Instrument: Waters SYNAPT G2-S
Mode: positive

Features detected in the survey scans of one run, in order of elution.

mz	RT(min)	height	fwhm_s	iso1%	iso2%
164.144	10.17	2.7e2	39	-	-
383.312	10.23	2.4e3	23	-	-
339.286	10.23	1.8e3	15	-	-
229.105	10.23	3.5e2	131	-	-
329.159	10.23	2.8e2	44	-	-
770.845	10.23	2.6e2	47	-	-
650.851	10.23	2.6e2	47	-	-
577.368	10.23	2.1e2	43	-	-
582.864	10.23	2.1e2	44	-	-
156.988	10.23	1.7e2	31	-	-
446.888	10.31	5.5e2	84	-	-
702.862	10.31	4.0e2	92	-	-
307.189	10.31	3.5e2	55	-	-
329.230	10.31	3.1e2	52	-	-
207.097	10.31	2.8e2	28	-	-
156.080	10.31	2.6e2	59	-	-
122.925	10.31	1.6e2	39	-	-
349.272	10.37	1.2e3	12	-	-
331.206	10.37	4.6e2	31	-	-
316.182	10.37	3.0e2	44	-	-
634.880	10.37	2.7e2	35	-	-
760.819	10.37	2.6e2	111	-	-
443.332	10.37	2.6e2	28	-	-
299.182	10.37	2.6e2	43	-	-
289.126	10.37	2.0e2	36	-	-
206.191	10.37	1.4e2	36	-	-
242.926	10.45	1.1e3	131	-	-
294.938	10.45	4.3e2	163	-	-
175.129	10.45	3.2e2	39	-	-
308.207	10.45	3.0e2	100	-	-
313.237	10.45	2.8e2	32	-	-
218.923	10.45	2.0e2	16	-	-
335.220	10.45	2.0e2	52	-	-
399.308	10.45	1.4e2	36	-	-
566.887	10.50	4.9e2	84	-	-
199.095	10.50	2.6e2	86	-	-
514.874	10.50	2.4e2	88	-	-
231.137	10.50	1.5e2	31	-	-
420.888	10.58	5.9e2	24	-	-
285.205	10.58	3.9e2	39	-	-
100.076	10.58	2.3e2	43	-	-
290.076	10.58	1.8e2	43	-	-
389.249	10.58	1.6e2	49	-	-
245.135	10.64	3.5e2	55	-	-
375.251	10.64	2.4e2	23	-	-
259.092	10.64	2.0e2	28	-	-
295.152	10.64	2.0e2	32	-	-
189.050	10.64	1.9e2	24	-	-
203.063	10.64	1.4e2	28	-	-
553.381	10.69	1.1e3	23	-	-
139.098	10.69	3.8e2	143	-	-
229.155	10.69	2.3e2	28	-	-
191.129	10.69	2.2e2	158	-	-
136.077	10.69	2.2e2	31	-	-
718.835	10.69	2.0e2	44	-	-
104.071	10.69	1.8e2	44	-	-
381.111	10.69	1.6e2	28	-	-
176.107	10.69	1.5e2	28	-	-
469.329	10.69	1.4e2	23	-	-
498.899	10.77	5.0e2	131	-	-
273.097	10.77	3.8e2	36	-	-
422.881	10.77	3.2e2	91	-	-
167.119	10.77	2.8e2	106	-	-
231.084	10.77	2.7e2	78	-	-
838.840	10.77	2.5e2	16	-	-
229.068	10.77	2.3e2	47	-	-
228.268	10.77	1.8e2	32	-	-
329.209	10.77	1.7e2	31	-	-
175.098	10.77	1.6e2	59	-	-
123.941	10.77	1.3e2	24	-	-
136.022	10.83	3.5e2	99	-	-
325.267	10.83	3.3e2	23	-	-
138.092	10.83	2.7e2	107	-	-
427.280	10.83	2.6e2	20	-	-
267.157	10.83	2.4e2	43	-	-
354.892	10.83	2.3e2	28	-	-
338.342	10.91	1.1e3	13	-	-
215.089	10.91	7.8e2	146	-	-
269.136	10.91	2.3e2	71	-	-
582.401	10.96	1.3e3	11	67	-
305.156	10.96	5.6e2	24	-	-
309.201	10.96	3.4e2	36	-	-
684.200	10.96	2.8e2	55	-	-
156.043	10.96	2.2e2	36	-	-
176.116	10.96	2.0e2	44	-	-
262.116	10.96	1.8e2	52	-	-
184.110	10.96	1.5e2	31	-	-
310.203	10.96	1.3e2	32	-	-
457.271	11.04	1.5e3	23	-	-
123.092	11.04	1.2e3	243	-	-
331.222	11.04	3.2e2	55	-	-
289.123	11.04	2.7e2	28	-	-
258.140	11.04	2.1e2	60	-	-
232.170	11.04	1.9e2	59	-	-
255.157	11.04	1.9e2	36	-	-
237.111	11.04	1.9e2	43	-	-
214.254	11.04	1.6e2	28	-	-
271.152	11.10	8.0e2	266	-	-
367.152	11.10	6.0e2	28	-	-
355.283	11.10	3.9e2	23	-	-
304.301	11.10	3.1e2	94	-	-
421.329	11.10	2.5e2	52	-	-
188.119	11.10	1.8e2	47	-	-
191.117	11.10	1.8e2	83	-	-
118.065	11.10	1.3e2	47	-	-
268.851	11.15	2.1e2	55	-	-
178.159	11.15	1.9e2	51	-	-
361.244	11.15	1.7e2	32	-	-
221.115	11.23	3.8e2	36	-	-
436.861	11.23	2.9e2	31	-	-
368.426	11.23	2.7e2	13	-	-
122.072	11.23	2.3e2	67	-	-
298.243	11.23	2.0e2	67	-	-
207.124	11.23	1.9e2	102	-	-
441.106	11.23	1.3e2	28	-	-
357.147	11.29	2.4e3	32	19	-
634.881	11.29	3.6e2	24	-	-
191.104	11.29	3.2e2	28	-	-
692.836	11.29	3.2e2	111	-	-
493.120	11.29	3.0e2	31	-	-
269.209	11.29	2.4e2	88	-	-
310.912	11.29	1.9e2	48	-	-
206.090	11.29	1.6e2	36	-	-
425.133	11.37	7.8e2	24	-	-
611.420	11.37	6.8e2	21	-	-
469.388	11.37	4.6e2	21	-	-
176.119	11.37	3.6e2	146	-	-
190.134	11.37	2.8e2	47	-	-
231.251	11.37	1.3e2	20	-	-
333.337	11.37	1.2e2	36	-	-
443.334	11.37	1.2e2	36	-	-
488.872	11.42	3.2e2	47	-	-
327.252	11.42	3.2e2	44	-	-
556.858	11.42	2.6e2	44	-	-
272.157	11.42	2.3e2	16	-	-
177.139	11.42	1.7e2	36	-	-
172.097	11.42	1.5e2	24	-	-
274.170	11.50	3.7e2	91	-	-
455.313	11.50	3.2e2	20	-	-
200.238	11.50	2.4e2	67	-	-
426.830	11.50	2.3e2	24	-	-
147.092	11.50	2.3e2	150	-	-
123.101	11.50	2.1e2	47	-	-
153.064	11.50	2.1e2	40	-	-
217.083	11.50	1.8e2	24	-	-
315.177	11.56	6.5e2	32	-	-
355.287	11.56	4.4e2	11	-	-
436.858	11.56	3.1e2	67	-	-
126.078	11.56	2.2e2	91	-	-
337.234	11.56	2.0e2	88	-	-
284.910	11.56	1.7e2	32	-	-
582.861	11.56	1.6e2	48	-	-
771.607	11.56	1.5e2	36	-	-
355.152	11.61	1.8e3	24	18	-
232.895	11.61	4.1e2	23	-	-
375.251	11.61	2.8e2	47	-	-
151.087	11.61	2.8e2	39	-	-
373.123	11.61	2.8e2	31	-	-
220.106	11.61	2.0e2	39	-	-
190.110	11.61	2.0e2	40	-	-
151.098	11.61	1.8e2	47	-	-
259.915	11.61	1.7e2	28	-	-
184.979	11.61	1.5e2	39	-	-
245.137	11.69	3.4e2	91	-	-
745.592	11.69	3.1e2	20	-	-
410.855	11.69	2.9e2	91	-	-
335.220	11.69	2.2e2	23	-	-
787.578	11.69	2.2e2	36	-	-
263.197	11.69	2.0e2	36	-	-
381.107	11.69	1.8e2	23	-	-
280.097	11.69	1.3e2	36	-	-
289.159	11.75	3.7e2	47	-	-
214.113	11.75	2.6e2	47	-	-
192.139	11.75	2.6e2	75	-	-
163.123	11.75	2.3e2	202	-	-
262.181	11.75	1.9e2	40	-	-
556.862	11.75	1.9e2	21	-	-
104.071	11.75	1.9e2	31	-	-
249.182	11.75	1.8e2	62	-	-
219.109	11.75	1.8e2	32	-	-
228.268	11.75	1.6e2	28	-	-
389.248	11.75	1.5e2	36	-	-
251.125	11.83	4.2e2	130	-	-
175.084	11.83	3.7e2	34	-	-
155.155	11.83	3.0e2	44	-	-
437.873	11.83	3.0e2	111	-	-
313.165	11.83	2.9e2	40	-	-
325.197	11.83	2.7e2	24	-	-
359.205	11.83	1.9e2	47	-	-
127.087	11.83	1.9e2	63	-	-
242.926	11.88	7.9e2	51	-	-
437.878	11.88	3.4e2	28	-	-
225.110	11.88	3.2e2	62	-	-
161.107	11.88	2.4e2	55	-	-
469.327	11.96	1.2e3	20	25	-
239.089	11.96	8.6e2	143	-	-
669.459	11.96	4.7e2	16	89	-
771.615	11.96	3.2e2	20	68	-
140.070	11.96	2.4e2	24	-	-
259.918	11.96	1.8e2	28	-	-
